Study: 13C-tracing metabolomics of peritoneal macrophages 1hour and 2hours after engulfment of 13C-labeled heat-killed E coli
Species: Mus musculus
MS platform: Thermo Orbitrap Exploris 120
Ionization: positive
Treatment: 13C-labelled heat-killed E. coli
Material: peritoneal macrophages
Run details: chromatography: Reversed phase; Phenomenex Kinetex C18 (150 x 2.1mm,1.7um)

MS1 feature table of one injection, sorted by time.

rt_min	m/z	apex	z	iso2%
2.08	381.243	7.2e4	-	-
2.08	321.240	6.1e4	-	-
2.08	371.327	5.4e5	1	-
2.08	393.309	3.5e5	1	-
2.08	225.196	3.3e5	1	-
2.08	535.335	1.5e5	2	-
2.08	557.348	1.2e5	2	-
2.08	242.211	9.4e4	-	-
2.08	423.235	6.3e4	-	-
2.09	513.322	1.8e5	2	-
2.09	264.193	8.2e4	-	-
2.09	299.183	7.9e4	-	-
2.09	531.242	6.8e4	-	-
2.09	515.800	4.8e4	-	-
2.09	329.005	2.7e5	-	-
2.09	327.008	2.6e5	-	-
2.09	311.185	1.0e5	-	-
2.09	199.180	9.2e4	-	-
2.09	773.324	8.8e4	-	-
2.09	331.002	8.5e4	-	-
2.09	471.774	7.3e4	-	-
2.09	383.259	6.5e4	-	-
2.09	424.342	5.4e4	-	-
2.10	469.296	1.8e5	2	-
2.10	273.242	5.7e4	-	-
2.10	333.204	5.0e4	-	-
2.10	491.309	1.9e5	2	-
2.10	447.283	9.2e4	2	-
2.10	457.205	7.1e4	-	-
2.11	502.293	1.1e6	1	6
2.11	501.296	3.9e5	-	-
2.11	517.291	3.8e5	-	-
2.11	476.265	3.7e5	-	-
2.11	540.307	3.1e5	-	-
2.11	545.286	2.6e5	-	-
2.11	767.435	2.6e5	-	-
2.11	515.275	2.5e5	-	-
2.11	473.265	2.4e5	-	-
2.11	393.286	2.0e5	1	-
2.11	542.323	1.6e5	-	-
2.11	398.241	9.4e4	-	-
2.11	376.260	8.7e4	-	-
2.11	404.124	6.2e4	-	-
2.11	449.760	5.2e4	-	-
2.11	128.118	6.7e5	-	-
2.11	458.254	6.1e5	1	11
2.11	235.133	2.3e5	1	-
2.11	76.039	2.1e5	-	-
2.11	115.050	2.0e5	-	-
2.11	103.087	1.9e5	-	-
2.11	299.149	1.9e5	-	-
2.11	74.060	1.6e5	-	-
2.11	527.275	1.4e5	-	-
2.11	572.359	1.3e5	1	-
2.11	135.079	1.2e5	-	-
2.11	103.803	1.2e5	-	-
2.11	444.239	1.1e5	-	-
2.11	109.299	1.0e5	-	-
2.11	593.406	9.6e4	-	-
2.11	735.573	9.3e4	-	-
2.11	452.249	8.3e4	-	-
2.11	151.112	7.2e4	-	-
2.11	744.454	6.9e4	-	-
2.11	505.108	6.4e4	-	-
2.11	398.312	4.6e4	-	-
2.11	615.419	4.6e4	-	-
2.11	281.138	1.1e6	1	-
2.11	867.372	9.2e5	1	16
2.11	150.128	7.5e5	-	-
2.11	295.118	4.4e5	1	-
2.11	119.084	4.3e5	-	-
2.11	505.181	4.0e5	1	-
2.11	397.201	4.0e5	1	-
2.11	94.600	3.6e5	-	-
2.11	255.582	3.2e5	2	-
2.11	462.249	2.6e5	1	-
2.11	94.050	2.6e5	-	-
2.11	495.152	2.6e5	1	34
2.11	549.380	2.3e5	2	-
2.11	94.712	1.8e5	-	-
2.11	515.137	1.8e5	1	-
2.11	573.168	1.5e5	-	-
2.11	571.393	1.4e5	-	-
2.11	258.279	1.3e5	-	-
2.11	94.161	1.2e5	-	-
2.11	531.274	1.1e5	-	-
2.11	271.188	1.1e5	-	-
2.11	276.095	1.1e5	-	-
2.11	108.060	1.0e5	-	-
2.11	277.096	9.7e4	-	-
2.11	249.206	9.1e4	-	-
2.11	165.076	8.6e4	-	-
2.11	177.127	7.4e4	-	-
2.11	551.857	6.7e4	-	-
2.11	382.333	5.9e4	-	-
2.11	537.118	5.4e4	-	-
2.11	573.871	5.2e4	-	-
2.12	446.254	4.0e5	1	-
2.12	298.347	3.4e5	1	-
2.12	119.086	2.2e5	-	-
2.12	488.300	1.8e5	1	-
2.12	172.170	1.6e5	-	-
2.12	135.081	1.5e5	-	-
2.12	681.495	1.4e5	2	-
2.12	235.069	1.3e5	-	-
2.12	256.582	1.1e5	-	-
2.12	99.014	9.3e4	-	-
2.12	510.134	8.3e4	-	-
2.12	255.196	7.6e4	-	-
2.12	700.427	7.3e4	-	-
2.12	224.992	5.7e4	-	-
2.12	813.621	5.6e4	1	-
2.12	751.440	4.8e4	-	-
2.12	770.607	4.6e4	-	-
2.12	202.078	1.1e6	-	-
2.12	527.367	5.2e5	2	-
2.12	140.082	4.0e5	-	-
2.12	398.341	3.5e5	2	-
2.12	782.570	3.3e5	-	-
2.12	529.845	2.3e5	2	-
2.12	295.191	2.3e5	-	-
2.12	734.570	2.3e5	-	-
2.12	555.318	2.2e5	1	-
2.12	812.673	1.9e5	-	-
2.12	815.697	1.7e5	-	-
2.12	766.539	1.4e5	-	-
2.12	406.338	1.2e5	2	-
2.12	787.669	9.5e4	-	-
2.12	790.560	8.9e4	-	-
2.12	90.008	8.8e4	-	-
2.12	554.273	7.9e4	-	-
2.12	627.347	7.2e4	-	-
2.12	200.201	6.5e4	-	-
2.12	125.071	6.0e4	-	-
2.12	722.597	6.0e4	-	-
2.12	237.185	5.4e4	-	-
2.12	207.174	5.3e4	-	-
2.12	408.352	4.7e4	-	-
2.12	79.029	4.7e4	-	-
2.12	563.139	4.6e4	-	-
2.13	505.353	7.6e5	2	-
2.13	507.831	2.5e5	2	-
2.13	760.586	1.9e5	-	-
2.13	792.554	1.5e5	-	-
2.13	790.537	1.0e5	1	-
2.13	528.308	9.7e4	-	-
2.13	131.974	6.6e4	-	-
2.13	80.947	6.4e4	-	-
2.13	765.526	4.8e4	-	-
2.13	483.340	1.1e6	2	-
2.13	485.818	4.0e5	2	-
2.13	80.037	1.3e5	-	-
2.13	702.563	9.1e4	-	-
2.13	72.081	6.3e4	-	-
2.13	466.283	6.2e4	-	-
2.13	327.271	5.9e4	-	-
2.13	399.850	5.4e4	-	-
2.14	463.805	5.4e5	2	-
2.14	201.185	3.4e5	1	-
2.14	407.346	3.2e5	-	-
2.14	476.265	1.9e5	-	-
2.14	816.705	8.3e4	-	-
2.14	385.333	7.0e4	-	-
2.14	165.164	4.6e4	-	-
2.14	439.314	1.3e6	2	-
2.14	441.792	5.8e5	2	-
2.14	538.387	2.6e5	-	-
2.14	413.288	1.8e5	-	-
2.14	327.201	1.0e5	-	-
2.14	183.174	8.4e4	-	-
2.14	904.622	7.8e4	1	-
2.14	690.507	7.4e4	-	-
2.14	548.275	7.3e4	-	-
2.14	373.295	6.7e4	-	-
2.14	276.218	5.5e4	-	-
2.14	661.959	5.0e4	-	-
2.14	330.337	4.9e4	-	-
2.15	417.301	9.5e5	2	-
2.15	419.779	5.1e5	2	-
2.15	300.290	4.1e5	1	-
2.15	526.293	2.9e5	1	-
2.15	860.594	2.5e5	1	-
2.15	659.482	1.3e5	2	-
2.15	444.269	1.2e5	-	-
2.15	137.133	1.2e5	-	-
2.15	342.278	9.5e4	-	-
2.15	773.626	9.1e4	-	-
2.15	422.256	8.3e4	-	-
2.15	383.168	6.8e4	-	-
2.15	322.272	6.8e4	-	-
2.15	99.014	6.5e4	-	-
2.15	788.672	5.8e4	-	-
2.15	578.427	4.7e4	-	-
2.15	86.080	4.6e4	-	-
2.15	158.096	4.5e4	-	-
2.15	816.569	5.3e5	1	15
2.15	397.765	3.6e5	2	-
2.15	811.669	3.3e5	-	-
2.15	407.847	2.3e5	-	-
2.15	395.288	2.2e5	2	-
